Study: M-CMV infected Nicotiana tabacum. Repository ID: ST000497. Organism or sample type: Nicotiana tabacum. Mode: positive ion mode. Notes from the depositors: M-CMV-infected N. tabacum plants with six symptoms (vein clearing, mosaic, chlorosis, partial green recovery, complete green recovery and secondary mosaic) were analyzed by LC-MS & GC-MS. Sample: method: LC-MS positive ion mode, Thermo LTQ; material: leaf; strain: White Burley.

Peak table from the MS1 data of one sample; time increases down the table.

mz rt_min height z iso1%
107.0 4.40 1.9e4 - -
378.4 4.40 1.6e4 - -
202.1 4.41 7.6e4 - -
412.5 4.41 2.2e4 - -
385.3 4.41 1.6e4 - -
483.1 4.41 4.0e4 - -
86.2 4.41 3.8e4 - -
94.2 4.41 3.3e4 - -
515.5 4.41 1.6e4 - -
295.9 4.42 5.7e4 - -
256.1 4.42 3.9e4 - -
505.4 4.42 2.4e4 - -
80.2 4.42 1.6e4 - -
381.3 4.43 2.5e4 - -
233.3 4.43 2.4e4 - -
806.8 4.43 1.8e4 - -
826.6 4.43 1.8e4 - -
448.3 4.43 1.7e4 - -
449.2 4.43 1.6e4 - -
502.4 4.43 1.6e4 - -
129.0 4.44 2.0e4 - -
829.6 4.44 4.4e4 1 64
499.5 4.44 2.6e4 - -
351.3 4.45 1.5e4 - -
105.2 4.46 4.9e4 - -
374.3 4.46 4.7e4 - -
478.2 4.46 2.9e4 - -
219.2 4.46 1.6e4 - -
346.1 4.47 3.7e4 - -
222.1 4.47 3.0e4 - -
226.1 4.47 2.9e4 - -
976.5 4.47 1.9e4 - -
427.4 4.47 2.0e4 - -
971.9 4.47 1.8e4 1 45
390.6 4.47 1.8e4 - -
433.4 4.48 3.5e4 1 42
954.6 4.48 3.4e4 - -
955.5 4.48 3.4e4 1 29
278.4 4.48 3.3e4 - -
365.4 4.48 2.0e4 - -
411.2 4.48 1.7e4 - -
407.4 4.49 3.1e4 - -
94.0 4.49 2.5e4 - -
452.2 4.49 2.4e4 - -
408.4 4.49 2.4e4 - -
637.4 4.49 2.1e4 - -
610.4 4.49 1.8e4 - -
328.3 4.49 1.8e4 - -
350.3 4.49 1.7e4 - -
820.4 4.49 1.7e4 - -
967.7 4.49 1.6e4 - -
639.5 4.49 1.6e4 1 62
853.6 4.49 1.6e4 1 72
598.2 4.50 3.0e4 1 36
361.4 4.50 2.7e4 - -
713.6 4.50 2.2e4 - -
172.1 4.50 2.1e4 - -
310.2 4.50 2.1e4 - -
638.4 4.50 2.0e4 - -
258.2 4.50 2.0e4 - -
457.5 4.50 1.9e4 - -
904.2 4.50 1.7e4 - -
177.1 4.50 1.6e4 - -
314.3 4.50 1.6e4 - -
291.2 4.50 5.3e4 - -
309.2 4.50 2.6e4 - -
360.3 4.50 2.3e4 - -
708.5 4.50 1.6e4 - -
313.3 4.50 1.6e4 - -
305.2 4.51 6.3e4 1 30
363.4 4.51 6.1e4 1 26
422.3 4.51 2.4e4 - -
323.3 4.51 2.4e4 - -
340.2 4.51 2.0e4 - -
325.3 4.52 7.3e4 1 28
685.4 4.52 1.5e4 - -
523.4 4.53 6.3e4 1 54
524.3 4.53 5.3e4 - -
525.4 4.53 3.1e4 - -
220.1 4.53 3.5e4 - -
626.5 4.53 1.6e4 - -
545.5 4.53 1.5e4 - -
212.1 4.54 5.8e4 - -
293.2 4.54 4.3e4 1 33
419.5 4.54 2.5e4 - -
724.3 4.54 1.8e4 1 55
466.4 4.54 1.6e4 - -
539.3 4.54 1.5e4 - -
230.2 4.55 5.4e4 - -
425.4 4.55 3.9e4 1 35
379.3 4.55 3.5e4 - -
252.3 4.55 3.0e4 - -
213.1 4.55 2.7e4 - -
413.4 4.55 2.2e4 1 38
541.5 4.55 1.6e4 - -
402.3 4.55 1.6e4 - -
420.3 4.55 7.2e4 1 31
574.2 4.55 2.4e4 - -
332.2 4.55 2.1e4 - -
295.8 4.56 4.5e4 - -
